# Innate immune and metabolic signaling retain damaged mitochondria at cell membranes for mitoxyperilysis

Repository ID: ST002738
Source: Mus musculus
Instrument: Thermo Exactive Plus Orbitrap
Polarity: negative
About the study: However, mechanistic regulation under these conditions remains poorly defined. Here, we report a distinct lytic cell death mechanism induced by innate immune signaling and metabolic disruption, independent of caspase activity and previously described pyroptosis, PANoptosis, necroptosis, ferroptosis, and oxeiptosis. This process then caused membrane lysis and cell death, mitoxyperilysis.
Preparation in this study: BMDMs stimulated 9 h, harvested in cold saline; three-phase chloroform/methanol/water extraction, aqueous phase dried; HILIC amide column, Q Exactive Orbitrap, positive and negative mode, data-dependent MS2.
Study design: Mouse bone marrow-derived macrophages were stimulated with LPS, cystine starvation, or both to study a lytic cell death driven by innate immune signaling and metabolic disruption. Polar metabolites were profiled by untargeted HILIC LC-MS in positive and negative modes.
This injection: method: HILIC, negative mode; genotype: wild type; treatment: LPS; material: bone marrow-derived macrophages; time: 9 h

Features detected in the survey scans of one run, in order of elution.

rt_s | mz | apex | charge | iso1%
901 | 467.7250 | 9.2e4 | - | -
901 | 499.6365 | 8.7e4 | - | -
901 | 533.6085 | 5.4e4 | - | -
901 | 96.9871 | 4.5e4 | - | -
904 | 689.5320 | 5.9e5 | - | -
904 | 603.5899 | 3.6e5 | - | -
904 | 514.6545 | 2.2e5 | - | -
904 | 809.4446 | 1.8e5 | - | -
904 | 644.5349 | 1.5e5 | - | -
904 | 92.9532 | 1.0e5 | - | -
906 | 658.5542 | 5.9e5 | - | -
906 | 688.5339 | 4.8e5 | - | -
906 | 837.4266 | 4.3e5 | - | -
906 | 645.5334 | 4.0e5 | - | -
906 | 836.4284 | 3.1e5 | - | -
906 | 835.4271 | 3.1e5 | - | -
906 | 834.4282 | 2.9e5 | - | -
906 | 92.9043 | 2.6e5 | - | -
906 | 604.5885 | 2.6e5 | - | -
906 | 778.4673 | 2.1e5 | - | -
906 | 216.8335 | 1.8e5 | - | -
906 | 775.4730 | 1.8e5 | - | -
906 | 222.8503 | 1.7e5 | - | -
906 | 547.3623 | 9.8e4 | - | -
908 | 661.5496 | 1.1e6 | 1 | 55
908 | 660.5510 | 1.0e6 | - | -
908 | 659.5525 | 9.8e5 | - | -
908 | 631.5721 | 8.1e5 | - | -
908 | 748.4905 | 6.8e5 | - | -
908 | 690.5304 | 6.8e5 | - | -
908 | 630.5737 | 6.0e5 | - | -
908 | 632.5705 | 5.6e5 | - | -
908 | 601.5929 | 5.4e5 | - | -
908 | 633.5694 | 4.5e5 | 1 | 48
908 | 747.4899 | 4.3e5 | - | -
908 | 807.4470 | 4.1e5 | - | -
908 | 687.5347 | 3.7e5 | - | -
908 | 629.5749 | 3.6e5 | - | -
908 | 847.4511 | 3.3e5 | - | -
908 | 183.8896 | 2.8e5 | - | -
908 | 878.4265 | 2.7e5 | - | -
908 | 648.5869 | 2.7e5 | - | -
908 | 805.4499 | 2.6e5 | - | -
908 | 615.6143 | 2.4e5 | - | -
908 | 866.4054 | 2.1e5 | - | -
908 | 864.4081 | 2.0e5 | - | -
908 | 512.6591 | 2.0e5 | - | -
908 | 452.7057 | 1.8e5 | - | -
908 | 94.9007 | 1.8e5 | - | -
908 | 573.6128 | 1.8e5 | - | -
908 | 804.4520 | 1.7e5 | - | -
908 | 696.5614 | 1.5e5 | - | -
910 | 640.5986 | 1.1e6 | - | -
910 | 182.8912 | 1.0e6 | - | -
910 | 820.4673 | 9.7e5 | - | -
910 | 671.5745 | 8.8e5 | - | -
910 | 125.8732 | 7.8e5 | - | -
910 | 142.8937 | 7.5e5 | - | -
910 | 646.5896 | 6.2e5 | - | -
910 | 758.5153 | 5.8e5 | - | -
910 | 185.8868 | 5.2e5 | - | -
910 | 127.8702 | 4.9e5 | - | -
910 | 814.4764 | 4.8e5 | - | -
910 | 762.5096 | 4.4e5 | - | -
910 | 876.4302 | 4.2e5 | - | -
910 | 243.9527 | 3.9e5 | - | -
910 | 706.5466 | 3.5e5 | - | -
910 | 756.5182 | 3.4e5 | - | -
910 | 692.5276 | 3.2e5 | - | -
910 | 761.5108 | 3.1e5 | - | -
910 | 699.5575 | 2.9e5 | - | -
910 | 824.4618 | 2.0e5 | - | -
910 | 574.6122 | 1.8e5 | - | -
913 | 530.6703 | 1.0e6 | - | -
913 | 164.9411 | 8.8e5 | - | -
913 | 472.7121 | 8.1e5 | - | -
913 | 840.5195 | 7.2e5 | - | -
913 | 714.5740 | 6.8e5 | - | -
913 | 280.8267 | 6.7e5 | - | -
913 | 844.5140 | 6.4e5 | - | -
913 | 842.5160 | 5.9e5 | - | -
913 | 683.5985 | 5.9e5 | - | -
913 | 209.9314 | 5.9e5 | - | -
913 | 722.6029 | 5.7e5 | - | -
913 | 590.6268 | 5.7e5 | - | -
913 | 613.6167 | 5.4e5 | - | -
913 | 136.8632 | 5.3e5 | - | -
913 | 654.6186 | 5.2e5 | - | -
913 | 207.9341 | 5.0e5 | - | -
913 | 251.1035 | 4.2e5 | - | -
913 | 625.6390 | 4.1e5 | - | -
913 | 336.7881 | 3.4e5 | - | -
913 | 682.6004 | 3.4e5 | - | -
913 | 218.8742 | 3.4e5 | - | -
913 | 256.0592 | 3.3e5 | - | -
913 | 414.7538 | 3.1e5 | - | -
913 | 780.5625 | 3.0e5 | - | -
913 | 356.7948 | 3.0e5 | - | -
915 | 260.9279 | 9.5e5 | - | -
915 | 320.8840 | 8.5e5 | - | -
